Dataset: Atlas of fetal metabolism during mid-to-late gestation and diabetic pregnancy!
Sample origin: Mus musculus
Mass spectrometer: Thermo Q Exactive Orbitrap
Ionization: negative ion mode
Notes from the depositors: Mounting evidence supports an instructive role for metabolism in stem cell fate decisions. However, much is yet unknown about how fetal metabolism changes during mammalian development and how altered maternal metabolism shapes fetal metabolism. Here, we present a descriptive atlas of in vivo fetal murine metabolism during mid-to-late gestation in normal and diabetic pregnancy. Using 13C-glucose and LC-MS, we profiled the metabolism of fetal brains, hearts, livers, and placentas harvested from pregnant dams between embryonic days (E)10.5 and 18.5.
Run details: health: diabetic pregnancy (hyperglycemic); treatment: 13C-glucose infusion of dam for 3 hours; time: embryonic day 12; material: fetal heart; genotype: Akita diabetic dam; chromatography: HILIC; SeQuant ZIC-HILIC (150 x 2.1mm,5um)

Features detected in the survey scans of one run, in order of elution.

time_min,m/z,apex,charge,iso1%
20.00,338.844,1.2e4,-,-
20.00,332.864,1.0e4,-,-
20.00,205.915,9.2e3,-,-
20.00,296.855,8.8e3,-,-
20.00,264.900,7.9e3,-,-
20.05,310.876,6.6e4,-,-
20.05,282.902,4.0e4,-,-
20.05,250.918,2.4e4,-,-
20.05,270.892,2.2e4,-,-
20.05,304.859,2.1e4,-,-
20.05,349.991,1.1e4,-,-
20.05,322.894,1.0e4,-,-
20.05,240.921,9.8e3,-,-
20.05,196.930,8.5e3,-,-
20.11,238.888,6.4e4,-,-
20.11,344.851,2.8e4,-,-
20.11,327.984,2.5e4,-,-
20.11,287.991,1.9e4,-,-
20.11,240.889,1.7e4,-,-
20.11,322.870,1.3e4,-,-
20.16,288.894,2.8e4,-,-
20.16,350.869,2.8e4,-,-
20.16,393.955,2.2e4,-,-
20.16,182.996,2.0e4,-,-
20.16,348.873,1.7e4,-,-
20.16,416.840,1.5e4,-,-
20.16,308.881,1.4e4,-,-
20.16,316.877,1.3e4,-,-
20.16,388.865,1.2e4,-,-
20.16,371.974,9.2e3,-,-
20.16,280.881,8.9e3,-,-
20.16,450.813,8.8e3,-,-
20.22,410.821,1.6e4,-,-
20.22,370.850,1.1e4,-,-
20.22,382.861,9.0e3,-,-
20.28,182.955,5.8e4,-,-
20.34,166.956,7.3e4,-,-
20.34,162.959,5.2e4,-,-
20.34,185.027,1.6e4,-,-
20.40,171.121,8.5e3,-,-
20.40,184.936,8.4e3,-,-
20.46,123.945,2.6e4,-,-
20.46,312.913,1.5e4,-,-
20.51,182.897,3.9e4,-,-
20.51,264.907,1.2e4,-,-
20.51,306.920,1.1e4,-,-
20.51,182.999,1.1e4,-,-
20.51,434.839,7.8e3,-,-
20.51,340.895,7.6e3,-,-
20.57,184.966,1.3e5,-,-
20.57,200.956,1.1e5,-,-
20.57,334.894,2.0e4,-,-
20.57,184.989,1.8e4,-,-
20.57,182.942,1.3e4,-,-
20.57,366.886,9.6e3,-,-
20.57,426.852,8.1e3,-,-
20.63,120.971,1.5e5,-,-
20.63,206.948,7.2e4,-,-
20.68,188.938,1.8e5,-,-
20.68,266.928,5.1e4,-,-
20.68,158.942,2.8e4,-,-
20.68,227.915,8.5e3,-,-
20.75,318.856,9.1e3,-,-
20.80,400.864,9.7e3,-,-
20.86,316.891,1.5e4,-,-
20.86,276.900,1.5e4,-,-
20.86,166.060,1.2e4,-,-
20.86,218.897,7.7e3,-,-
20.92,300.915,2.1e4,-,-
20.92,258.890,1.0e4,-,-
20.98,246.929,5.5e4,-,-
20.98,234.944,4.3e4,-,-
20.98,258.947,1.8e4,-,-
20.98,312.900,1.7e4,-,-
21.04,178.974,3.7e4,-,-
21.04,184.930,1.8e4,-,-
21.04,352.893,1.0e4,-,-
21.04,91.030,9.0e3,-,-
21.04,190.942,8.5e3,-,-
21.09,78.957,1.8e4,-,-
21.09,96.958,1.4e4,-,-
21.09,120.995,8.8e3,-,-
21.15,160.963,2.9e4,-,-
21.15,118.950,2.2e4,-,-
21.15,136.960,1.2e4,-,-
21.15,196.940,1.0e4,-,-
21.15,342.871,8.9e3,-,-
21.21,118.039,8.5e3,-,-
21.27,183.027,5.2e4,-,-
21.27,182.930,4.6e4,-,-
21.27,224.914,2.1e4,-,-
21.27,260.923,1.6e4,-,-
21.27,166.109,1.0e4,-,-
21.33,194.951,1.2e5,-,-
21.33,294.910,3.0e4,-,-
21.33,234.956,1.5e4,-,-
21.33,189.957,1.0e4,-,-
21.33,366.874,1.0e4,-,-
21.33,184.936,9.0e3,-,-
21.33,244.946,7.6e3,-,-
